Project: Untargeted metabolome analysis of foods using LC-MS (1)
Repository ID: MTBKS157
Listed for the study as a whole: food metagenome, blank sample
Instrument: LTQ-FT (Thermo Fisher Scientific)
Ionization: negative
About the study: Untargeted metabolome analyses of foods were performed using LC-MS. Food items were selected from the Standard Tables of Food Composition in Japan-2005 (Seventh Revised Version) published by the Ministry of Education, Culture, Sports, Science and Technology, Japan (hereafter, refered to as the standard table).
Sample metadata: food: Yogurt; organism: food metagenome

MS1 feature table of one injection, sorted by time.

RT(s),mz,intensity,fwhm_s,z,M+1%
2727,1331.730,6.5e3,12,2,177
2729,632.342,2.6e4,14,2,81
2729,1265.695,2.2e4,14,1,62
2729,1295.613,2.2e4,17,1,61
2729,843.104,2.2e4,43,-,-
2729,690.542,2.1e4,17,-,-
2729,562.955,2.0e4,43,-,-
2729,614.744,1.8e4,41,-,-
2729,517.720,1.7e4,45,-,-
2729,516.975,1.7e4,41,-,-
2729,562.076,1.6e4,43,-,-
2729,1237.699,1.6e4,17,1,70
2729,1279.648,1.6e4,17,1,60
2729,1120.622,1.6e4,22,-,-
2729,561.199,1.6e4,41,-,-
2729,560.324,1.4e4,41,-,-
2729,1263.677,1.2e4,14,1,60
2729,1281.762,1.2e4,14,1,75
2729,675.755,1.2e4,45,-,-
2729,1127.653,1.2e4,22,-,-
2729,239.346,1.2e4,12,-,-
2729,394.599,1.2e4,14,-,-
2729,1231.195,1.2e4,10,-,-
2729,1151.640,1.2e4,17,-,-
2729,1381.046,1.1e4,19,-,-
2729,518.466,1.1e4,41,-,-
2729,481.136,1.1e4,43,-,-
2729,1194.684,1.1e4,14,-,-
2729,563.838,1.0e4,45,-,-
2729,846.080,1.0e4,23,-,-
2729,1196.787,1.0e4,14,-,-
2729,839.169,9.4e3,21,-,-
2729,460.368,9.3e3,14,-,-
2729,483.726,8.1e3,19,-,-
2729,520.718,8.0e3,41,-,-
2729,615.797,7.8e3,41,-,-
2729,751.779,7.6e3,26,-,-
2729,1354.019,7.4e3,21,-,-
2729,1348.938,7.2e3,43,-,-
2729,450.508,7.1e3,19,-,-
2729,519.590,6.8e3,19,-,-
2729,1343.899,6.8e3,21,-,-
2729,564.724,6.7e3,21,-,-
2729,1339.640,6.7e3,17,-,-
2729,1249.607,6.6e3,17,1,88
2729,479.852,6.4e3,45,-,-
2729,561.637,6.3e3,21,-,-
2729,560.761,6.2e3,43,-,-
2729,562.515,6.1e3,21,-,-
2729,1196.822,6.0e3,14,-,-
2729,229.944,5.9e3,12,-,-
2729,1182.586,5.8e3,12,-,-
2731,964.836,2.0e4,41,-,-
2731,962.254,2.0e4,21,-,-
2731,519.214,1.7e4,43,1,35
2731,612.650,1.7e4,41,-,-
2731,613.839,1.6e4,12,-,-
2731,690.566,1.6e4,12,-,-
2731,747.094,1.5e4,41,-,-
2731,853.460,1.5e4,14,1,44
2731,1150.610,1.5e4,19,1,28
2731,677.027,1.4e4,45,-,-
2731,673.225,1.3e4,43,-,-
2731,789.217,1.1e4,7,-,-
2731,613.829,1.1e4,12,-,-
2731,613.695,9.5e3,45,-,-
2731,518.840,9.4e3,41,-,-
2731,1325.646,8.8e3,14,1,37
2731,552.450,8.1e3,12,-,-
2731,674.488,7.8e3,38,-,-
2731,482.104,7.3e3,38,-,-
2731,559.453,7.2e3,41,-,-
2731,518.092,6.9e3,19,-,-
2731,481.781,6.8e3,41,-,-
2731,1129.424,6.4e3,22,-,-
2734,552.439,1.3e4,14,-,-
2734,424.956,9.9e3,14,-,-
2734,920.719,9.0e3,17,-,-
2734,502.219,7.6e3,22,-,-
2736,1238.660,7.0e3,23,2,148
2739,613.805,1.1e4,14,-,-
2741,848.955,1.6e4,12,2,80
2741,787.944,9.9e3,12,2,91
2741,1043.590,7.4e3,14,-,-
2744,690.511,1.1e4,7,-,-
2744,613.790,9.7e3,9,-,-
2746,972.490,7.8e3,19,-,-
2746,1061.110,6.5e3,14,2,106
2748,827.452,1.0e4,15,-,-
2748,994.522,7.8e3,12,1,56
2748,972.469,6.2e3,17,1,65
2750,1031.523,4.1e4,49,1,51
2750,184.098,1.2e4,9,-,-
2750,1026.459,1.0e4,12,1,61
2750,1010.496,8.0e3,12,-,-
2750,552.417,7.4e3,22,-,-
2752,613.798,1.2e4,15,-,-
2752,1381.029,7.7e3,24,-,-
2752,394.592,6.5e3,15,-,-
2752,424.942,6.3e3,13,-,-
2754,1336.714,1.5e4,13,1,74
2754,1143.612,6.1e3,10,-,-
2754,1334.784,6.1e3,24,1,77
2756,1098.553,2.0e4,15,2,141
2756,690.535,1.2e4,21,-,-
2756,1075.552,7.6e3,15,2,139
2758,915.519,1.2e4,13,1,23
2760,184.097,1.7e4,18,-,-
2760,552.432,7.4e3,13,-,-
2763,1356.716,2.2e4,12,2,155
2763,184.098,1.4e4,18,-,-
2763,542.283,8.0e3,19,1,41
2763,952.432,7.2e3,14,2,107
2765,925.446,7.5e3,14,1,56
2767,690.499,8.7e3,13,-,-
2770,1021.521,2.3e4,15,2,99
2770,1044.524,1.5e4,13,2,101
2770,1067.526,9.9e3,13,2,99
2773,1167.627,2.5e4,13,1,54
2773,1128.677,1.1e4,16,1,57
2778,1242.722,3.4e4,16,1,79
2778,696.862,1.5e4,11,2,73
2778,1202.552,1.1e4,13,1,79
2778,1051.503,9.4e3,45,-,-
2778,203.111,7.6e3,13,-,-
2778,861.414,6.4e3,15,-,-
2781,613.796,1.5e4,19,-,-
2781,424.935,6.9e3,26,-,-
2783,948.449,3.2e4,24,1,44
2783,958.913,2.6e4,12,2,102
2783,424.946,8.4e3,31,-,-
2783,460.358,5.9e3,25,-,-
2786,690.511,1.7e4,14,-,-
2786,424.929,9.6e3,14,-,-
2786,394.577,9.2e3,24,-,-
2788,394.583,7.4e3,31,-,-
2788,1358.732,6.8e3,16,1,66
2788,1104.808,6.5e3,24,-,-
2790,1125.886,9.6e3,20,-,-
2790,1015.454,8.5e3,25,1,55
2790,1343.901,7.1e3,28,-,-
2790,1354.016,6.5e3,37,-,-
2790,1348.940,6.4e3,31,-,-
2792,1015.474,2.3e4,34,1,75
2792,750.210,1.8e4,33,-,-
2792,967.429,1.7e4,30,-,-
2792,959.688,1.5e4,28,-,-
2792,677.026,1.3e4,35,-,-
2792,748.649,1.3e4,33,-,-
2792,552.426,1.0e4,22,-,-
2792,847.074,1.0e4,30,-,-
2792,203.111,1.0e4,23,-,-
2792,610.571,1.0e4,30,-,-
2792,690.493,8.2e3,11,-,-
2792,751.778,8.1e3,28,-,-
2792,845.085,7.9e3,28,-,-
2792,966.131,7.6e3,30,-,-
2792,613.775,7.4e3,23,-,-
2792,483.074,7.3e3,62,-,-
2792,674.488,7.3e3,31,-,-
2792,518.093,6.7e3,33,-,-
2792,480.494,6.5e3,33,-,-
2792,671.969,6.4e3,33,-,-
2792,561.637,6.3e3,30,-,-
2792,460.353,6.1e3,31,-,-
2794,690.540,2.2e4,16,-,-
2794,613.816,2.1e4,14,-,-
2794,1120.625,1.5e4,28,-,-
2794,1124.127,1.5e4,26,-,-
2794,552.436,1.4e4,11,-,-
2794,424.953,1.2e4,11,-,-
2794,1122.373,1.1e4,23,-,-
2794,394.599,1.0e4,20,-,-
2794,460.365,9.7e3,16,-,-
2794,502.215,8.5e3,14,-,-
2794,920.713,8.1e3,14,-,-
2794,1104.853,7.9e3,18,-,-
2794,481.781,6.0e3,37,-,-
2797,1148.610,2.2e4,16,2,118
2797,1015.569,1.3e4,38,-,-
2799,1015.488,3.9e4,33,-,-
2799,1182.945,1.7e4,16,3,231
2799,789.146,8.8e3,19,-,-
2799,841.133,6.6e3,28,-,-
2801,690.522,1.7e4,31,-,-
2801,613.803,1.5e4,31,-,-
2801,552.419,9.4e3,36,-,-
2801,424.941,7.4e3,23,-,-
2801,394.589,7.2e3,12,-,-
2801,833.408,5.9e3,14,-,-
2804,1232.144,1.0e4,19,1,34
2804,1078.523,9.9e3,18,1,53
2804,165.055,6.1e3,7,-,-
2806,690.552,9.4e3,15,-,-
2806,613.825,8.7e3,13,-,-
2806,691.397,8.0e3,11,-,-
2808,1383.804,2.7e4,15,1,83
2812,789.178,7.4e3,16,-,-
2814,165.055,1.3e4,15,1,15
2814,613.805,1.0e4,14,-,-
2814,690.533,1.0e4,14,-,-
2816,864.447,1.1e4,16,-,-
2816,236.093,7.0e3,16,-,-
2818,589.335,1.4e4,14,1,29
2818,1102.626,1.1e4,14,1,55
2818,1421.724,1.1e4,37,-,-
2820,165.056,1.2e4,21,-,-
2820,1237.615,9.8e3,12,1,62
2820,1422.393,7.8e3,39,-,-
2820,1047.571,7.4e3,12,1,47
2822,690.474,1.3e4,9,-,-
2822,774.407,7.7e3,13,2,78
2822,424.911,6.7e3,13,-,-
2822,1350.687,6.1e3,8,-,-
2822,1423.061,6.0e3,19,-,-
2824,613.791,1.7e4,16,-,-
2824,690.513,1.7e4,16,-,-
2824,552.414,1.1e4,17,-,-
2824,394.583,9.7e3,20,-,-
2824,424.935,8.5e3,16,-,-
2824,460.346,6.4e3,22,-,-
2824,920.675,6.0e3,26,-,-
2824,1104.803,6.0e3,17,-,-
2827,1419.722,6.8e3,17,-,-
2827,1419.052,6.3e3,12,1,53
2829,613.775,1.6e4,24,-,-
2829,690.494,1.5e4,26,-,-
2829,1422.059,1.1e4,32,-,-
2829,789.133,1.1e4,24,-,-
2829,552.399,1.1e4,18,-,-
2829,394.573,8.7e3,21,-,-
2829,424.925,8.5e3,24,-,-
2829,829.442,8.0e3,12,2,85
2829,1419.385,7.2e3,12,-,-
2832,897.460,3.8e4,21,2,105
2832,613.799,1.1e4,11,-,-
2837,889.485,6.6e3,11,2,87
2840,570.329,9.2e3,22,1,32
2840,1019.021,7.0e3,19,1,75
2843,758.429,1.1e4,14,1,33
2843,1262.690,7.6e3,16,1,60
2848,804.392,1.6e4,16,1,47
2848,681.847,6.0e3,13,-,-
2851,789.146,5.9e3,25,-,-
2853,628.338,1.1e4,15,-,-
2853,906.492,7.0e3,15,1,51
2855,613.793,1.1e4,12,-,-
2855,906.463,1.0e4,14,2,97
2855,902.518,9.4e3,12,1,43
2855,1263.229,6.4e3,14,3,213
2858,879.435,1.1e4,14,2,98
2858,690.483,8.6e3,19,-,-
2858,613.765,8.5e3,35,-,-
2860,1231.639,1.8e4,44,1,64
2860,453.235,9.3e3,14,1,34
2862,927.981,1.2e4,14,2,103
2865,718.848,6.5e3,12,2,98
2867,1438.705,1.6e4,10,1,78
2867,695.361,1.5e4,12,2,63
2867,1154.592,8.1e3,17,-,-
2870,1391.729,6.8e3,12,-,-
2870,1184.609,6.0e3,14,-,-
2872,424.944,2.0e4,17,-,-
2872,424.949,6.9e3,17,-,-
2875,1417.059,3.5e4,19,1,23
2875,843.104,3.5e4,23,-,-
2875,690.548,2.6e4,10,-,-
2875,1124.127,2.6e4,21,-,-
2875,613.825,2.4e4,17,-,-
2875,847.075,1.7e4,23,-,-
2875,613.813,1.7e4,19,-,-
2875,613.695,1.7e4,21,-,-
2875,1381.019,1.5e4,21,-,-
2875,846.079,1.5e4,18,-,-
2875,1282.033,1.5e4,12,1,84
2875,483.724,1.4e4,21,-,-
2875,839.171,1.4e4,23,-,-
2875,1416.058,1.4e4,19,3,226
2875,559.453,1.1e4,25,-,-
2875,789.179,1.1e4,21,-,-
2875,518.093,1.1e4,21,-,-
2875,552.433,9.5e3,19,-,-
2875,520.341,9.0e3,21,-,-
2875,1129.421,8.7e3,21,-,-
2875,517.348,8.6e3,23,-,-
2875,516.234,8.1e3,21,-,-
2875,448.541,7.8e3,18,-,-
2875,448.262,7.3e3,25,-,-
2875,745.546,6.5e3,23,-,-
2875,844.093,6.4e3,28,-,-
2875,450.790,6.3e3,16,-,-
2875,450.225,6.1e3,25,-,-
2877,613.804,3.6e4,14,-,-
2877,690.528,3.6e4,19,-,-
2877,562.955,3.5e4,21,-,-
2877,750.210,3.0e4,21,-,-
2877,517.720,2.8e4,23,-,-
2877,519.214,2.8e4,23,1,23
2877,962.255,2.7e4,23,-,-
2877,612.650,2.7e4,21,-,-
2877,516.976,2.6e4,23,-,-
2877,789.171,2.5e4,28,-,-
2877,552.425,2.5e4,17,-,-
2877,562.076,2.5e4,23,-,-
2877,1120.625,2.4e4,23,-,-
2877,561.199,2.4e4,21,-,-
2877,560.325,2.4e4,23,-,-
2877,747.094,2.3e4,23,-,-
2877,673.226,2.3e4,21,-,-
2877,748.649,2.2e4,23,-,-
2877,677.027,2.1e4,23,-,-
2877,1127.651,2.1e4,19,-,-
2877,518.466,2.0e4,21,-,-
2877,1122.373,1.8e4,19,-,-
2877,675.755,1.8e4,23,-,-
2877,563.838,1.7e4,21,-,-
2877,1125.885,1.6e4,14,-,-
2877,518.840,1.6e4,23,-,-
2877,1282.366,1.6e4,18,3,129
2877,460.356,1.5e4,21,-,-
2877,845.085,1.5e4,21,-,-
2877,674.488,1.4e4,23,-,-
2877,1354.017,1.3e4,14,-,-
2877,450.507,1.3e4,18,-,-
2877,920.697,1.3e4,23,-,-
2877,1348.938,1.2e4,23,-,-
2877,483.075,1.2e4,25,-,-
2877,1104.830,1.2e4,21,-,-
2877,751.778,1.2e4,25,-,-
2877,564.723,1.2e4,18,-,-
2877,1312.368,1.2e4,19,3,175
2877,562.515,1.1e4,18,-,-
2877,479.853,1.1e4,23,-,-
2877,480.494,1.1e4,18,-,-
2877,482.104,1.1e4,21,-,-
2877,615.796,1.0e4,23,-,-
2877,519.589,1.0e4,23,2,72
2877,671.968,1.0e4,21,-,-
2877,966.131,1.0e4,25,-,-
2877,561.637,9.6e3,23,-,-
2877,1118.883,7.9e3,23,-,-
2877,750.993,7.6e3,21,-,-
2877,520.969,7.5e3,18,-,-
2877,611.609,7.3e3,21,-,-
2877,480.173,7.1e3,18,-,-
2877,480.815,7.0e3,23,-,-
2877,565.610,6.8e3,12,-,-
2877,960.970,6.4e3,25,-,-
2877,522.229,6.4e3,18,-,-
2877,1297.034,6.4e3,12,3,290
2877,519.965,6.1e3,21,-,-
2877,670.716,6.0e3,25,-,-
2877,564.280,5.9e3,23,-,-
2879,964.836,3.1e4,25,-,-
2879,613.779,3.0e4,14,-,-
2879,690.498,3.0e4,16,-,-
2879,614.744,2.9e4,23,-,-
2879,967.430,2.6e4,23,-,-
2879,959.688,2.1e4,25,-,-
2879,552.403,2.1e4,16,-,-
2879,481.136,1.8e4,23,-,-
2879,424.928,1.8e4,16,-,-
2879,610.571,1.6e4,21,-,-
2879,394.575,1.5e4,9,-,-
2879,520.717,1.4e4,23,-,-
2879,394.579,1.3e4,20,-,-
2879,1343.901,1.0e4,23,-,-
2879,841.133,9.9e3,23,-,-
2879,539.605,8.0e3,12,-,-
2879,368.271,7.2e3,14,-,-
2879,559.889,7.1e3,21,-,-
2879,957.134,6.1e3,23,-,-
2879,179.868,6.1e3,21,-,-
2879,749.429,6.0e3,23,-,-
2879,449.944,5.9e3,25,-,-
2882,552.415,1.9e4,20,-,-
2882,424.935,1.6e4,16,-,-
2882,560.762,9.0e3,25,-,-
2882,840.151,8.8e3,18,-,-
2884,690.506,1.9e4,11,-,-
2884,394.584,1.5e4,16,-,-
2884,552.409,1.4e4,9,-,-
2884,424.931,1.2e4,11,-,-
2884,920.674,1.0e4,20,-,-
2884,1104.801,1.0e4,25,-,-
2884,852.523,6.5e3,11,-,-
2886,690.513,3.0e4,23,-,-
2886,984.034,1.8e4,11,2,92
2886,460.346,1.2e4,16,-,-
2886,988.507,7.6e3,11,-,-
2888,461.266,1.3e4,16,-,-
2888,1170.663,8.2e3,8,-,-
2890,1416.729,3.9e4,11,1,33
2890,1417.396,2.4e4,11,-,-
2890,924.533,1.3e4,13,-,-
2890,507.282,8.6e3,13,-,-
2892,497.253,3.7e4,16,1,26
2892,1041.555,1.4e4,13,2,101
2895,690.543,9.3e3,12,-,-
2895,204.066,6.2e3,7,-,-
